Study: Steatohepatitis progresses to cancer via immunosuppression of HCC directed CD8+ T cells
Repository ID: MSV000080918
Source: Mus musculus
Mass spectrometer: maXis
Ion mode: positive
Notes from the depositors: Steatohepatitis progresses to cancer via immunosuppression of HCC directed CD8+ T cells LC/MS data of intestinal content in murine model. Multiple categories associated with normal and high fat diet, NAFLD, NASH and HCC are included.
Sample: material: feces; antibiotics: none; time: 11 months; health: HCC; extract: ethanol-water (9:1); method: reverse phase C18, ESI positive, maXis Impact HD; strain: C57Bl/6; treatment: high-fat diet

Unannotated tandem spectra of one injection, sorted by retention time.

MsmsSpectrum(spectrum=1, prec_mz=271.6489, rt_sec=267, peak_list={131.0805: 0.11, 159.1161: 0.13, 177.1624: 0.13, 178.1014: 0.25, 187.1071: 0.26, 196.1074: 0.20, 205.1186: 0.21, 207.8250: 0.12, 214.1220: 0.26, 217.1341: 0.17, 227.1789: 0.20, 228.0530: 0.12, 231.1199: 0.12, 240.1273: 0.29, 249.1378: 0.33, 260.1406: 1.00, 262.1454: 0.16, 269.1469: 0.53})

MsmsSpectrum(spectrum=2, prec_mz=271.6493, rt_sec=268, peak_list={121.0994: 0.16, 145.1030: 0.22, 147.0590: 0.18, 168.9996: 0.17, 173.1344: 0.17, 182.0994: 0.26, 187.1077: 0.32, 210.1098: 0.44, 211.1111: 0.17, 228.1187: 0.22, 231.1212: 0.22, 232.1250: 0.21, 241.0925: 0.18, 241.1358: 0.29, 249.1394: 0.40, 251.1346: 0.21, 260.1407: 1.00, 269.1447: 0.20})

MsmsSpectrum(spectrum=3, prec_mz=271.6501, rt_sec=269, peak_list={81.0699: 0.19, 119.0833: 0.15, 165.1035: 0.15, 175.1495: 0.24, 187.1063: 0.35, 188.0802: 0.23, 196.1086: 0.27, 201.1044: 0.28, 214.1261: 0.18, 223.1215: 0.17, 228.1273: 0.20, 240.1296: 0.21, 241.1032: 0.17, 251.1348: 0.17, 258.1341: 0.44, 260.1107: 0.15, 260.1399: 0.98, 269.1440: 1.00})

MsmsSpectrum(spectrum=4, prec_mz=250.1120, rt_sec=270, peak_list={97.9919: 0.09, 111.0781: 0.08, 119.8750: 0.06, 121.1040: 0.05, 134.0460: 0.05, 137.0951: 0.07, 143.0874: 0.05, 150.9987: 0.05, 151.0534: 0.11, 172.0773: 0.05, 182.0476: 0.33, 184.0949: 0.11, 193.0756: 0.08, 213.0964: 0.09, 228.1364: 0.08, 240.1333: 0.09, 250.1099: 1.00})

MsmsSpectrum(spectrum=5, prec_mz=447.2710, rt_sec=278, peak_list={110.0770: 0.05, 127.0403: 0.06, 173.1374: 0.05, 187.0730: 0.07, 194.1189: 0.05, 243.0908: 0.12, 265.1988: 0.07, 267.2150: 0.06, 336.6512: 0.08, 383.2644: 0.08, 404.7576: 0.06, 410.3542: 0.07, 432.3092: 0.08, 436.6515: 0.06, 445.1767: 0.07, 445.2501: 0.26, 445.5204: 0.06, 447.2711: 1.00})

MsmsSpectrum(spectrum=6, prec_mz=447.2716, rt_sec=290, peak_list={86.0971: 0.03, 120.0805: 0.05, 171.0839: 0.04, 231.1251: 0.03, 239.1642: 0.04, 257.1965: 0.05, 303.1945: 0.03, 318.2513: 0.03, 403.9007: 0.04, 416.2755: 0.04, 424.0434: 0.03, 427.2541: 0.05, 429.2635: 0.05, 432.2187: 0.03, 444.7678: 0.05, 445.1783: 0.03, 445.2518: 0.07, 447.2712: 1.00})

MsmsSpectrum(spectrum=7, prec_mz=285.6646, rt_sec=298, peak_list={81.0689: 0.10, 119.0861: 0.08, 155.0869: 0.09, 165.0707: 0.09, 187.1070: 0.23, 190.0965: 0.10, 200.1112: 0.13, 203.1030: 0.09, 206.1193: 0.29, 215.1199: 0.45, 224.1249: 0.56, 233.1321: 0.41, 242.1336: 0.33, 251.1416: 0.44, 260.1450: 1.00, 263.1524: 0.32, 272.1573: 0.51, 274.1584: 0.12})

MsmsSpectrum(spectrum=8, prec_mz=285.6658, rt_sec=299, peak_list={95.0870: 0.09, 119.0157: 0.09, 141.0604: 0.08, 190.0940: 0.13, 193.0388: 0.09, 196.0994: 0.16, 203.0551: 0.11, 206.1160: 0.25, 215.1197: 0.70, 224.1235: 0.96, 233.1322: 0.63, 242.1336: 0.44, 243.1317: 0.11, 251.1405: 0.77, 260.1473: 1.00, 269.1547: 0.13, 272.1556: 0.78, 273.1555: 0.09})

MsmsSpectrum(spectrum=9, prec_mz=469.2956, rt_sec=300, peak_list={355.2643: 0.39, 373.2693: 0.22, 374.2823: 0.19, 401.2575: 0.22, 410.2508: 0.35, 411.2180: 0.36, 419.2618: 0.57, 419.7647: 0.29, 428.2740: 0.52, 428.7723: 0.24, 429.2302: 0.66, 430.2346: 0.20, 447.2400: 1.00, 448.2421: 0.22, 457.7860: 0.42, 458.2912: 0.30, 465.2483: 0.79, 467.2491: 0.21})

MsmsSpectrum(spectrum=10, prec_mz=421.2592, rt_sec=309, peak_list={93.0714: 0.19, 151.1112: 0.29, 203.1447: 0.22, 229.1551: 0.16, 305.2420: 0.23, 325.2478: 0.18, 353.2401: 0.18, 354.2494: 0.24, 367.2188: 0.24, 372.2628: 0.17, 385.2300: 0.22, 387.2587: 0.17, 403.2491: 0.82, 404.2520: 0.18, 410.2084: 0.20, 419.1566: 0.18, 419.2337: 0.30, 421.2546: 1.00})

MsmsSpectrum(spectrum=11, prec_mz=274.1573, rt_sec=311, peak_list={159.1157: 0.45, 160.0701: 0.59, 195.1210: 0.58, 207.1197: 0.47, 213.1443: 0.51, 220.1320: 0.49, 224.1264: 1.00, 232.1288: 0.47, 233.1223: 0.49, 235.0923: 0.57, 247.1818: 0.55, 250.1324: 0.86, 254.1456: 1.00, 257.1596: 0.45, 260.1435: 0.71, 262.1513: 0.66, 269.1123: 0.71, 272.1598: 0.83})

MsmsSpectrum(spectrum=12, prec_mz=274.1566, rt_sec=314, peak_list={94.0718: 0.19, 124.1207: 0.17, 134.0440: 0.17, 145.1006: 0.20, 181.0882: 0.21, 183.1197: 0.19, 192.9886: 0.22, 215.1240: 0.23, 224.1248: 0.77, 226.1657: 0.17, 233.1241: 1.00, 242.1337: 0.30, 253.0719: 0.18, 262.8871: 0.19, 263.1582: 0.34, 269.1642: 0.21, 272.1538: 0.48, 272.2142: 0.20})

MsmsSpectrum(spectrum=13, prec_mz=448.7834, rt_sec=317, peak_list={159.1152: 0.13, 355.2642: 0.34, 374.2790: 0.11, 401.2432: 0.13, 410.2614: 0.29, 410.7650: 0.13, 411.2238: 0.24, 412.2244: 0.20, 419.2630: 0.32, 428.2702: 0.15, 428.7674: 0.23, 429.2345: 0.43, 430.2338: 0.16, 437.2721: 0.55, 437.7764: 0.18, 446.2802: 0.66, 446.7800: 0.22, 447.2449: 1.00})

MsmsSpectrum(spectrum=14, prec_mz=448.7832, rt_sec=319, peak_list={133.1028: 0.13, 169.1061: 0.13, 337.2501: 0.15, 355.2612: 0.34, 357.2263: 0.14, 387.2110: 0.16, 393.2303: 0.16, 419.2649: 0.47, 428.2701: 0.33, 428.7670: 0.14, 429.2324: 0.28, 430.2278: 0.30, 433.2764: 0.16, 437.2785: 0.59, 437.7673: 0.33, 439.2797: 0.14, 446.2788: 0.78, 447.2444: 1.00})

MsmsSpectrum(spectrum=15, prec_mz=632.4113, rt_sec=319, peak_list={86.0972: 0.11, 120.0821: 0.10, 185.1339: 0.07, 222.1089: 0.07, 287.1255: 0.07, 345.1827: 0.08, 355.2647: 0.35, 356.2702: 0.08, 373.2763: 0.16, 391.2851: 0.08, 410.7584: 0.07, 411.2255: 0.16, 429.2305: 0.15, 446.2691: 0.10, 447.2410: 0.19, 448.2479: 0.14, 623.4023: 0.10, 632.4128: 1.00})

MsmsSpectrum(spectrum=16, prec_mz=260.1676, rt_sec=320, peak_list={98.9822: 0.06, 109.0973: 0.06, 116.0455: 0.07, 119.0837: 0.05, 123.1130: 0.10, 129.0754: 0.05, 153.0625: 0.06, 154.1600: 0.08, 156.1760: 0.08, 170.0466: 0.07, 199.1668: 0.04, 207.1646: 0.05, 214.1387: 0.06, 214.1606: 0.11, 233.1252: 0.07, 243.1323: 0.10, 247.1076: 0.08, 260.1684: 1.00})

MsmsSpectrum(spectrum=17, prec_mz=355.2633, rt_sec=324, peak_list={95.0853: 0.19, 105.0712: 0.13, 132.0904: 0.10, 135.1175: 0.15, 147.1138: 0.22, 157.1031: 0.23, 159.1173: 0.25, 183.1218: 0.12, 196.1222: 0.08, 200.1557: 0.08, 227.1087: 0.08, 245.1530: 0.09, 319.1770: 0.10, 335.2058: 0.22, 337.2547: 0.13, 339.2835: 0.10, 353.2369: 0.44, 355.2655: 1.00})

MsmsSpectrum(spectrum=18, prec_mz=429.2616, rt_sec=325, peak_list={83.0838: 0.06, 121.0170: 0.06, 153.0984: 0.07, 161.0885: 0.06, 176.8504: 0.09, 252.1808: 0.06, 283.7164: 0.08, 286.1969: 0.06, 355.2675: 0.12, 356.2665: 0.08, 405.2227: 0.08, 412.2773: 0.06, 419.2639: 0.15, 426.2892: 0.08, 427.1975: 0.09, 427.2346: 0.11, 427.7610: 0.07, 429.2571: 1.00})

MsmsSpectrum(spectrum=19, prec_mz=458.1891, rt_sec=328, peak_list={132.0144: 0.21, 133.1054: 0.18, 162.1146: 0.23, 205.1276: 0.27, 247.1775: 0.18, 280.1719: 0.17, 295.1038: 0.18, 318.1848: 0.19, 335.1881: 1.00, 339.1805: 0.22, 353.1999: 0.64, 383.1996: 0.59, 417.1588: 0.34, 435.1617: 0.23, 438.2346: 0.17, 455.3171: 0.20, 456.2497: 0.17, 456.3136: 0.20})

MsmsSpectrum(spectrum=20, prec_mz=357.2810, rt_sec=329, peak_list={109.0984: 0.11, 121.1011: 0.20, 145.0998: 0.17, 147.0994: 0.11, 147.1175: 0.13, 161.1308: 0.18, 175.1121: 0.12, 189.1684: 0.13, 211.1492: 0.14, 215.1793: 0.22, 243.1763: 0.18, 257.2342: 0.14, 266.2540: 0.13, 298.2536: 0.12, 320.2529: 0.12, 351.0804: 0.12, 355.2631: 0.55, 357.2781: 1.00})

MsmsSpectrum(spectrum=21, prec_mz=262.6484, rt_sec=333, peak_list={107.0866: 0.14, 131.9061: 0.14, 169.0705: 0.14, 183.0867: 0.19, 196.0945: 0.13, 199.1440: 0.19, 203.0625: 0.18, 205.1018: 0.24, 210.8906: 0.17, 214.1028: 0.13, 215.1206: 0.60, 224.1253: 1.00, 233.1266: 0.40, 240.1168: 0.16, 242.1347: 0.59, 251.1404: 0.17, 254.1471: 0.29, 257.1064: 0.14})

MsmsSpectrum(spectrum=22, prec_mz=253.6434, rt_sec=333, peak_list={93.0688: 0.10, 121.0963: 0.11, 139.1862: 0.14, 153.0227: 0.12, 191.1107: 0.13, 206.1146: 0.28, 215.1265: 0.15, 224.0769: 0.14, 224.1247: 1.00, 233.1308: 0.26, 234.1295: 0.11, 235.0993: 0.14, 241.1284: 0.11, 242.1317: 0.62, 243.1359: 0.18, 244.0848: 0.12, 249.1203: 0.18, 251.1382: 0.29})

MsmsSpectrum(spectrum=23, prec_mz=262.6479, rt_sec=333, peak_list={129.0676: 0.24, 144.0933: 0.22, 159.1156: 0.19, 160.1249: 0.13, 183.0876: 0.40, 197.1101: 0.13, 206.1152: 0.32, 213.1706: 0.22, 215.1224: 0.55, 224.1237: 0.62, 225.1378: 0.17, 233.1326: 1.00, 233.1966: 0.18, 242.1383: 0.71, 253.1233: 0.12, 253.8194: 0.13, 261.1118: 0.13, 261.1385: 0.12})

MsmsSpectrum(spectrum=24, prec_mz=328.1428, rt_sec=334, peak_list={202.0986: 0.14, 203.1058: 0.09, 215.1078: 0.19, 221.1051: 0.09, 222.9546: 0.08, 238.1097: 0.10, 239.1168: 0.12, 252.1308: 0.09, 268.1231: 0.39, 269.1306: 0.15, 275.1288: 0.26, 287.1188: 0.14, 289.1201: 0.14, 298.1317: 0.81, 299.1369: 0.12, 310.1302: 0.31, 325.1969: 0.10, 328.1399: 1.00})

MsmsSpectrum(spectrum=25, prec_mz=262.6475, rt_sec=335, peak_list={109.1049: 0.10, 119.0189: 0.11, 142.0468: 0.14, 146.0455: 0.12, 153.0250: 0.17, 172.1228: 0.11, 174.1406: 0.16, 187.0423: 0.10, 197.0850: 0.10, 199.0669: 0.12, 206.1129: 0.37, 211.1143: 0.10, 224.1253: 0.81, 233.1321: 0.48, 241.1266: 0.16, 242.1360: 1.00, 244.8335: 0.13, 252.1307: 0.10})

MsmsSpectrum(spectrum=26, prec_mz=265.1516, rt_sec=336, peak_list={107.0866: 0.10, 147.1155: 0.07, 170.0756: 0.11, 176.0769: 0.10, 183.1050: 0.07, 189.0839: 0.07, 197.1092: 0.10, 201.1645: 0.08, 206.1150: 0.13, 215.1199: 0.29, 223.1138: 0.07, 224.1232: 1.00, 233.1297: 0.87, 242.1353: 0.66, 247.0987: 0.07, 251.1395: 0.15, 254.1478: 0.19, 263.1485: 0.17})

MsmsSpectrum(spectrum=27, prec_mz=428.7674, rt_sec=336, peak_list={147.1151: 0.07, 173.1301: 0.10, 185.1308: 0.11, 213.1620: 0.08, 221.1543: 0.08, 247.1682: 0.06, 261.1810: 0.16, 287.1978: 0.07, 337.2536: 0.09, 355.2597: 1.00, 356.2651: 0.22, 373.2744: 0.88, 374.2794: 0.23, 410.2533: 0.14, 411.2240: 0.19, 419.2568: 0.13, 426.3230: 0.12, 428.7649: 0.21})

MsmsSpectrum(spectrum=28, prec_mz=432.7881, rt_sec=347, peak_list={110.0732: 0.07, 139.0451: 0.09, 195.0827: 0.07, 220.1471: 0.09, 277.1848: 0.09, 318.6762: 0.07, 323.1226: 0.07, 353.2465: 0.07, 355.2613: 0.07, 371.2781: 0.08, 371.3045: 0.08, 389.2588: 0.08, 413.3041: 0.13, 417.3343: 0.11, 423.1880: 0.10, 430.3077: 0.08, 431.2756: 0.47, 432.7884: 1.00})

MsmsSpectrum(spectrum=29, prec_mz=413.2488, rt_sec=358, peak_list={135.0816: 0.13, 143.0889: 0.14, 146.1036: 0.23, 149.0086: 0.14, 184.1234: 0.17, 191.0444: 0.13, 209.0590: 1.00, 212.1473: 0.19, 225.1094: 0.15, 244.1877: 0.14, 264.0864: 0.14, 271.2344: 0.17, 365.1952: 0.18, 372.2962: 0.14, 375.2573: 0.15, 393.2766: 0.16, 393.9019: 0.16, 411.2434: 0.43})

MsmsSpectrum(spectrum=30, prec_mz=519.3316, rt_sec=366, peak_list={121.1029: 0.16, 131.0846: 0.15, 133.1005: 0.16, 311.1985: 0.18, 353.2458: 0.49, 371.2461: 0.27, 389.2668: 0.18, 395.2191: 0.17, 413.2262: 0.30, 431.2385: 0.32, 449.2588: 0.30, 450.2607: 0.15, 495.2557: 1.00, 496.2625: 0.22, 501.3257: 0.14, 513.2791: 0.14, 517.3146: 0.60, 519.3250: 0.60})
